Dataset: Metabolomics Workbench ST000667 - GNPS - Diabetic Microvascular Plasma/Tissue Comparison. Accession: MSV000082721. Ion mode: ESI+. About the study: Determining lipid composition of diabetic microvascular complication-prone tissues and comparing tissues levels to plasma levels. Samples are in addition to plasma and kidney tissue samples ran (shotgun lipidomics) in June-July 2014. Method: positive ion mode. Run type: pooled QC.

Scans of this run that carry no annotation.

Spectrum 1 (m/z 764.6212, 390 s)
Product m/z  INTENSITY
184.071  14
357.070  5
579.530  57
623.498  100
721.481  8
764.612  70

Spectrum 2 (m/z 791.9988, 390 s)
Product m/z  INTENSITY
605.546  10
606.551  100

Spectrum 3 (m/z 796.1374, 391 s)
Product m/z  INTENSITY
184.073  100
185.077  26
186.078  18
606.555  9
736.571  9
737.578  23
793.050  5

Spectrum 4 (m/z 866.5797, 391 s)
Product m/z  INTENSITY
681.577  97
725.545  43
808.579  11
866.577  100

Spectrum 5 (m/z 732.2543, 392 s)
Product m/z  INTENSITY
184.073  100

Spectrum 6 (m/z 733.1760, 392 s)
Product m/z  INTENSITY
184.073  100
185.076  15

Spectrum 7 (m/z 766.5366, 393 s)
Product m/z  INTENSITY
184.073  13
339.289  11
625.516  100
766.547  76

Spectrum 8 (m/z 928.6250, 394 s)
Product m/z  INTENSITY
184.073  11
734.565  100

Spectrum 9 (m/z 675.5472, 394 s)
Product m/z  INTENSITY
266.289  5
267.286  4
279.268  5
280.272  7
285.243  93
286.246  80
292.303  5
293.304  4
306.288  5
311.259  96
312.262  85
313.278  5
314.274  4
364.261  37
365.265  41
390.275  49
391.280  58
409.262  5
434.265  6
435.274  10
439.303  5
533.489  10
534.493  100
657.503  11

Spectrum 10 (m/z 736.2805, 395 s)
Product m/z  INTENSITY
125.001  5
184.074  100
185.077  19

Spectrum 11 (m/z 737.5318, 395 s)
Product m/z  INTENSITY
184.074  100
185.077  40
186.078  29

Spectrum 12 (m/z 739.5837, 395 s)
Product m/z  INTENSITY
184.073  11
185.080  10
186.079  10
187.078  3
340.290  1
559.531  1
598.511  6
598.543  2
624.500  1
722.549  1
739.581  100
